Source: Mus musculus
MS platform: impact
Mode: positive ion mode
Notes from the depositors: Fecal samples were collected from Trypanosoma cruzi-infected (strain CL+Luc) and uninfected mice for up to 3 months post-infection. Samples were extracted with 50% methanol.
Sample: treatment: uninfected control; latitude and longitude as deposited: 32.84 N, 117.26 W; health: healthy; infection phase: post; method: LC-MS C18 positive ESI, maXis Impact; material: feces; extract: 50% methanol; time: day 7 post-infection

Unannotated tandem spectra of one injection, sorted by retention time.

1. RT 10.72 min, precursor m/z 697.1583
mz,intensity
694.4737,47
679.4612,93
678.6969,68
678.4532,58
678.1301,55
677.7944,100
677.4584,76
651.4226,60
648.7834,57
648.4441,57
648.1096,46
621.4201,47
563.3718,59
511.3386,44
505.3349,91
482.3210,49
477.3061,48
453.2946,45
447.2941,73
424.2754,69
419.2667,50
409.2713,57
395.2511,70
389.2507,45
361.2222,49
157.1233,59
117.0935,88
108.0907,51
99.0838,54

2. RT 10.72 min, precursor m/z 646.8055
mz,intensity
644.1060,36
643.7678,40
643.4399,38
622.4232,33
621.4189,77
563.3775,74
525.3511,45
505.3374,93
496.8392,34
496.3331,60
467.8123,39
467.3107,75
447.2937,100
438.7905,46
438.2918,61
409.2689,76
389.2523,90
380.7526,30
380.2490,64
371.2428,44
331.2111,30
313.2016,35
186.1277,34
175.1365,37
157.1258,29
117.0945,43

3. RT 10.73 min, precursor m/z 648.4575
mz,intensity
646.1841,48
645.9314,90
645.6807,100
645.4301,73
621.4197,44
563.3777,34
505.3337,48
496.3324,33
467.3116,40
447.2961,59
438.2899,38
409.2701,39
389.2527,52
380.2488,34
117.0948,30

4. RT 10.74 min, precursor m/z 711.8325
mz,intensity
710.2427,73
679.4595,95
621.4229,74
563.3789,76
505.3381,77
504.3286,74
475.3066,76
447.2964,77
446.2901,68
438.2900,100
409.2719,81
389.2539,79

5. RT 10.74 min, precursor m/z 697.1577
mz,intensity
679.4650,82
677.4573,55
651.4263,61
648.4511,56
621.4236,50
563.3779,56
540.3580,52
511.3405,53
505.3413,67
482.3152,50
477.3071,71
467.3129,61
453.2948,93
447.2961,100
424.2755,73
409.2683,70
395.2538,68
389.2547,81
380.2515,77
157.1248,53
117.0947,82
108.0897,48

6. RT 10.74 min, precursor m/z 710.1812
mz,intensity
707.4750,38
707.1453,100
706.8105,80
706.4745,51
695.4567,22
679.4609,32
621.4157,22
563.3771,30
562.3727,24
533.3471,20
505.3370,26
504.3314,32
496.3335,23
475.3091,31
467.3109,23
463.2882,20
447.2953,44
446.2878,34
438.2871,26
417.2690,34
409.2708,33
389.2527,29
388.2470,27
380.2493,23
175.1348,20
117.0947,27

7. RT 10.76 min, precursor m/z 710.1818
mz,intensity
707.4732,37
707.1422,81
706.8073,100
706.4716,68
695.4537,26
679.4580,32
621.4194,43
563.3748,35
533.3522,23
521.3259,20
505.3335,26
504.8286,23
504.3287,27
475.3091,37
467.3087,29
463.2883,27
447.2897,29
446.2846,25
438.2901,35
431.2799,21
417.2651,28
405.2430,25
389.2509,29
380.2511,20
175.1354,22
117.0948,28

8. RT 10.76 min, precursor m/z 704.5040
mz,intensity
702.8091,22
702.4631,41
702.1313,26
682.4653,36
682.1377,26
679.4606,23
649.1100,24
648.7769,45
648.4410,100
648.1071,83
562.3735,21
533.8518,21
533.3447,45
525.3474,20
505.3333,25
504.3240,32
496.3308,23
475.3055,43
467.8137,25
467.3106,41
447.2925,54
446.7884,23
446.2856,45
438.2875,46
417.2650,46
409.2668,40
405.2463,25
389.2524,25
388.7429,21
388.2418,31
380.2494,26
359.2231,22
331.2093,22
330.2072,24
233.1770,23
117.0951,40

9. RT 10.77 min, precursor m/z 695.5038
mz,intensity
693.4665,24
693.2114,23
693.1479,27
692.8032,37
692.4696,100
692.1359,56
679.4565,36
651.4271,25
648.4376,34
648.1076,26
621.4137,35
598.4042,24
563.3829,39
511.3322,36
505.3346,45
496.3296,25
482.3132,41
477.3035,28
453.2964,43
447.2953,42
438.2917,41
424.2746,43
419.2626,42
409.2681,24
395.2544,30
389.2511,44
371.2429,23
361.2188,23
331.2113,22
313.2002,24
233.1786,29
117.0942,45

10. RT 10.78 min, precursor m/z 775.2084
mz,intensity
772.2667,42
769.4819,51
760.8523,44
760.5132,43
760.1865,100
755.8501,38
737.4948,40
726.4933,65
726.1738,44
712.1478,58
711.8173,52
711.4816,74
697.7999,44
697.4796,97
697.1458,98
696.8083,89
648.7786,42
648.1107,50
548.3579,37
541.3475,41
526.3465,43
512.3219,37
483.3038,40
482.3147,38
447.2986,38
438.7947,42
433.2803,43
431.2742,37
366.2229,41
233.1738,57
157.1265,41
117.0942,53
99.0835,43
87.0479,43

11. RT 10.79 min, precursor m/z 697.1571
mz,intensity
679.4563,76
621.4173,77
563.3730,69
505.3336,80
496.3307,69
482.3173,100
453.7949,67
453.2921,73
447.2935,94
438.2894,66
424.2712,95
395.2523,77
389.2498,79
117.0943,92

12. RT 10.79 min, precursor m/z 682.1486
mz,intensity
680.4647,40
679.7001,14
679.4543,66
679.1996,64
678.9471,84
678.6992,100
678.4532,35
665.4437,13
663.1185,23
662.7850,20
563.3704,19
505.3330,24
491.3152,13
489.3245,12
460.3068,23
447.2917,30
433.2788,15
431.2830,17
409.2704,13
402.2574,14
389.2452,14
175.1357,19
166.1295,13
157.1252,22
132.1052,15
117.0952,32
115.0794,13
108.0892,22

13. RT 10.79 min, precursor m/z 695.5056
mz,intensity
693.4539,88
693.2100,83
692.9610,60
692.8065,60
692.4756,67
692.1392,67
679.4625,82
651.4307,46
648.4403,51
621.4225,57
563.3778,47
540.3561,55
525.3533,45
511.3308,53
505.3326,47
482.3148,58
477.3073,45
467.8136,50
453.2923,72
447.2939,100
438.2885,63
424.2701,46
419.2564,50
409.2655,60
395.2521,61
389.2495,58
117.0938,68

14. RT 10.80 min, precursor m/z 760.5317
mz,intensity
757.7717,71
757.5125,95
756.8414,62
753.5012,63
745.8397,53
741.1680,63
740.8382,93
737.5043,67
711.8132,98
711.4852,91
697.4842,80
697.1441,80
696.8065,100
621.4168,68
563.3745,59
540.3558,66
526.3324,61
504.3251,64
468.2993,59
467.3108,62
460.2972,64
447.2920,55
432.2715,61
424.2737,60
419.2584,52
389.2481,59
175.1339,65
157.1246,61
151.0873,55
133.0882,61
117.0951,69
115.0769,63
99.0833,94

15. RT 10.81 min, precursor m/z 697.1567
mz,intensity
679.4584,76
621.4213,66
511.3371,72
505.3337,75
482.3141,100
467.3111,79
453.2941,71
447.2936,81
438.2879,81
424.2739,86
419.2611,67
409.2681,65
389.2509,69

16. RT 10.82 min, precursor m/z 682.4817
mz,intensity
680.9727,29
680.7128,47
680.4650,52
679.4535,72
679.2018,45
678.9521,100
678.7023,20
665.4454,34
663.1202,26
662.7886,24
621.4197,21
563.3780,36
549.3596,23
518.3417,33
505.3360,28
489.3183,29
467.3100,33
460.3045,22
447.2944,45
433.2816,20
431.2819,34
409.2668,22
389.2487,28
375.2346,23
373.2379,23
175.1343,24
117.0942,49
115.0780,20
108.0892,21

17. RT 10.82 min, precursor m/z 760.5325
mz,intensity
757.7800,58
746.1698,50
745.5052,82
737.5005,47
711.8234,74
711.4828,65
697.1372,68
696.8060,54
679.4655,51
648.1179,52
621.4125,62
577.3761,59
548.3577,76
505.3342,51
504.3282,79
496.3279,62
491.3177,51
490.8150,57
490.3135,79
489.3182,55
467.3090,53
461.2931,65
447.2903,48
439.2781,52
438.2861,64
432.2722,57
417.2696,59
409.2673,49
403.2565,71
389.2489,49
117.0931,100
99.0822,61

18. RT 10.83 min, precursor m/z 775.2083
mz,intensity
773.5109,36
772.0329,25
760.8416,56
760.5190,69
760.1843,94
746.1572,28
745.8510,39
737.4900,32
697.8107,26
697.4719,70
697.1451,100
696.8109,66
682.4830,34
682.1299,34
679.4669,33
570.8687,28
570.3755,30
541.3434,38
483.3017,35
467.3044,27
454.2866,31
447.2947,38
438.2879,39
173.0977,26
157.1266,26
117.0946,48
99.0838,24

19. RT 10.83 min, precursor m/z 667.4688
mz,intensity
664.4456,15
664.1860,9
664.1201,31
663.7875,39
663.4474,10
649.4403,14
649.1165,27
648.7737,68
648.4452,100
648.1097,87
621.4204,10
563.3746,19
554.3710,9
525.3483,11
505.3285,17
496.3406,11
467.3087,17
447.2919,23
438.7870,10
438.2878,21
409.2663,15
389.2494,14
351.2264,11
175.1341,14
117.0945,14
115.0799,11

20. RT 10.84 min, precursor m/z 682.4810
mz,intensity
680.9662,41
680.7165,60
680.4662,66
679.4570,100
678.9482,65
665.4495,40
621.4190,50
563.3760,48
518.3490,35
505.3340,40
496.3308,37
491.3193,39
467.3094,46
460.3034,50
447.2950,61
438.2898,44
433.2790,50
431.2824,47
409.2668,45
402.2616,45
389.2516,46
380.2471,35
375.2361,37
175.1360,40
117.0958,48

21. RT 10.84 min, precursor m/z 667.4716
mz,intensity
664.4453,16
664.1262,33
663.7874,27
649.1237,15
648.7767,46
648.4439,100
648.1119,90
621.4176,23
563.3799,30
525.3420,15
505.3377,23
496.3316,13
467.3110,25
447.2914,32
438.2958,27
409.2702,15
389.2558,30
380.2496,20
371.2433,14
351.2291,20
233.1767,15
186.1246,18
175.1353,17
157.1230,16
117.0942,27
115.0806,13
108.0901,18

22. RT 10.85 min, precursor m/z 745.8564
mz,intensity
726.4901,65
726.1632,66
709.4670,37
697.4799,67
697.1410,100
696.8061,82
682.4664,36
505.3344,44
497.3179,45
446.2889,36
438.2900,38
417.2659,39
409.7729,37
381.2362,38
117.0944,47
99.0846,38

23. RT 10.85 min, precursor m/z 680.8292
mz,intensity
679.2051,40
678.9528,80
678.7009,99
678.4482,100
678.1301,38
677.7941,51
677.4578,51
665.4471,33
621.4188,31
563.3784,24
549.3631,27
518.3453,24
505.3364,36
496.3330,24
491.3193,24
489.3240,30
467.3102,24
460.3037,46
447.2950,38
438.2913,31
433.2799,39
431.2833,46
409.2709,36
402.2633,24
389.2550,27
380.2545,22
373.2389,25
175.1345,25
117.0956,31

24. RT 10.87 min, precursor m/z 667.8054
mz,intensity
648.7812,63
648.4458,86
648.1071,100
621.4228,69
563.3776,69
554.3721,31
505.3372,66
496.3312,56
467.3115,77
447.2933,71
438.2905,61
409.7738,29
409.2739,52
389.2538,58
380.7523,32
380.2479,46
371.2431,31
351.2254,30
331.2112,33
233.1766,28
175.1362,48
117.0947,50
115.0789,32
87.0484,28

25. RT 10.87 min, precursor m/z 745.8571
mz,intensity
737.5009,97
697.1468,87
682.1376,95
679.4576,100
563.3782,91
497.3203,90
468.3055,70
446.2844,82
439.2825,69
438.2869,75
410.2574,64
380.2497,74

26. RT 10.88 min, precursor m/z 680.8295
mz,intensity
679.2029,39
678.9482,84
678.7013,100
678.4525,71
677.7949,44
677.4610,55
665.4428,53
621.4188,51
607.4034,36
563.3769,37
518.3453,36
505.3341,51
491.3238,40
489.3277,52
467.3109,45
460.3058,41
447.2952,50
438.2906,46
433.2785,52
431.2818,48
409.2692,44
402.7619,49
402.2610,39
389.2526,38
380.2462,53
373.2392,43
117.0935,49

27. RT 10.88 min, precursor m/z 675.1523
mz,intensity
673.1174,23
671.7004,35
549.3630,26
547.3644,39
525.3506,23
518.8449,28
518.3450,40
496.8361,26
496.3299,54
491.3224,25
489.8267,36
489.3250,72
467.8107,22
467.3120,70
460.8054,46
460.3035,63
447.2947,73
438.7930,26
438.2935,68
433.2776,48
431.7854,29
431.2821,100
409.7701,29
409.2659,31
402.7635,26
402.2602,75
400.2629,22
389.2525,57
380.2480,52
375.2381,41
373.2391,49
371.2444,23
351.2308,40
344.2182,25
175.1357,34
117.0951,35

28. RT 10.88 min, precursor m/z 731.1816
mz,intensity
728.9803,26
728.4999,57
728.1629,30
727.4937,43
714.9733,41
712.4908,29
712.1575,51
711.8185,62
711.4806,82
682.8070,56
682.4648,100
682.1375,68
679.4655,43
667.4619,28
621.4223,47
562.3718,36
533.8469,26
505.3341,28
504.3347,47
489.3223,26
477.2985,26
467.3191,27
447.2978,42
438.2924,37
424.2733,36
409.2668,31
389.2481,32
380.2437,34
175.1380,29
165.1051,28
117.0942,26
99.0849,41
87.0488,30

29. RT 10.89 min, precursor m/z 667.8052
mz,intensity
648.1108,42
621.4178,84
563.3771,77
525.3523,50
505.3352,97
496.3275,69
467.3071,93
447.2911,100
438.7887,59
438.2875,88
409.7665,41
409.2646,89
389.2517,85
380.2477,53
175.1341,45
117.0937,61

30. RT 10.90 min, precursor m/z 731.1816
mz,intensity
728.4998,32
711.8123,46
711.4783,30
682.7884,55
682.4625,100
682.1292,61
679.4581,34
621.4181,40
563.3727,32
504.3225,28
489.3203,29
475.3048,28
460.3012,34
447.2911,41
417.7638,29
417.2647,36
409.2683,36
388.2461,30
380.2393,32
